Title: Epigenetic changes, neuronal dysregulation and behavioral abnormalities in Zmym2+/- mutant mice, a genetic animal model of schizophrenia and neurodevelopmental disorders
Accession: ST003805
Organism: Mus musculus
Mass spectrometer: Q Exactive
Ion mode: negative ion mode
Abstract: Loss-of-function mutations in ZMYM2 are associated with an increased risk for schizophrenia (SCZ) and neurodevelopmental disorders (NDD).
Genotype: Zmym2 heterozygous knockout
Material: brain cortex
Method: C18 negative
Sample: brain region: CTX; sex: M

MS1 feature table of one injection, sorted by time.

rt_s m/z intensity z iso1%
6 214.079 6.5e5 - -
9 212.043 3.7e5 - -
9 212.100 3.0e5 - -
10 212.044 5.0e5 - -
11 212.061 6.0e5 - -
12 214.079 7.2e5 - -
13 212.103 4.4e5 - -
14 212.094 3.4e5 - -
14 212.057 3.9e5 - -
14 212.052 3.2e5 - -
17 126.964 4.7e5 - -
17 212.044 5.9e5 - -
17 212.040 3.6e5 - -
18 212.061 6.3e5 - -
18 212.120 4.3e5 - -
18 212.026 3.9e5 - -
19 212.107 4.6e5 - -
20 94.981 3.8e5 - -
20 107.036 3.2e5 - -
21 164.947 3.0e5 - -
23 121.029 3.5e5 1 9
23 88.988 7.6e5 - -
24 122.976 6.2e5 - -
24 180.912 4.5e5 1 19
24 208.936 3.9e5 - -
24 146.962 3.3e5 - -
24 87.925 6.5e5 - -
25 88.988 7.7e5 - -
25 122.976 6.2e5 - -
25 231.894 6.2e5 - -
26 172.991 1.9e6 - -
26 98.956 8.5e5 - -
26 103.920 6.8e5 - -
26 163.986 3.7e5 - -
27 89.024 8.7e5 1 3
28 87.008 3.2e5 - -
28 187.905 4.8e5 - -
28 87.925 6.0e5 - -
29 196.976 2.5e6 - -
29 117.019 3.2e5 - -
30 140.986 7.1e5 - -
30 210.992 4.5e5 1 7
30 138.971 4.0e5 - -
30 178.965 3.1e5 - -
30 180.981 1.4e6 - -
30 122.976 8.1e5 1 3
30 226.986 4.1e5 - -
30 198.991 3.2e5 - -
31 186.970 4.2e5 - -
31 152.986 3.5e5 - -
31 103.920 6.3e5 - -
33 193.959 4.8e5 - -
33 156.963 8.9e5 1 13
33 194.956 5.5e5 - -
33 336.957 3.5e5 1 31
33 288.936 2.6e6 1 12
33 386.939 1.3e6 1 41
33 136.940 1.0e6 1 14
33 261.954 9.1e5 1 21
33 402.916 8.9e5 1 23
33 208.961 7.5e5 - -
33 270.943 7.0e5 1 29
33 416.932 5.8e5 1 26
33 300.990 5.3e5 1 24
33 258.979 4.9e5 1 26
33 322.916 3.0e5 1 26
34 244.964 2.3e6 1 24
34 130.984 2.2e6 1 12
34 172.994 1.9e6 1 16
34 164.935 1.9e6 1 9
34 114.989 1.7e6 1 11
34 303.964 1.6e6 1 28
34 159.979 1.4e6 1 15
34 302.952 1.1e6 1 12
34 305.926 1.1e6 1 12
34 278.915 1.0e6 1 28
34 322.941 9.5e5 1 30
34 400.954 8.8e5 - -
34 320.954 6.8e5 1 25
34 188.971 6.6e5 - -
34 146.961 6.5e5 - -
34 148.949 5.6e5 - -
34 262.930 5.3e5 1 30
34 401.956 4.1e5 - -
34 403.929 3.7e5 - -
34 278.944 3.7e5 1 32
34 402.951 3.6e5 1 31
34 319.942 3.4e5 - -
34 144.999 3.3e5 - -
34 294.892 3.2e5 - -
34 279.912 3.2e5 - -
34 307.907 5.6e5 - -
34 324.897 4.8e5 1 24
34 244.897 4.4e5 - -
34 186.974 3.8e5 - -
34 292.930 3.1e5 - -
34 191.946 7.1e5 - -
34 197.852 4.4e5 - -
34 225.926 4.3e5 - -
34 341.887 3.6e5 1 18
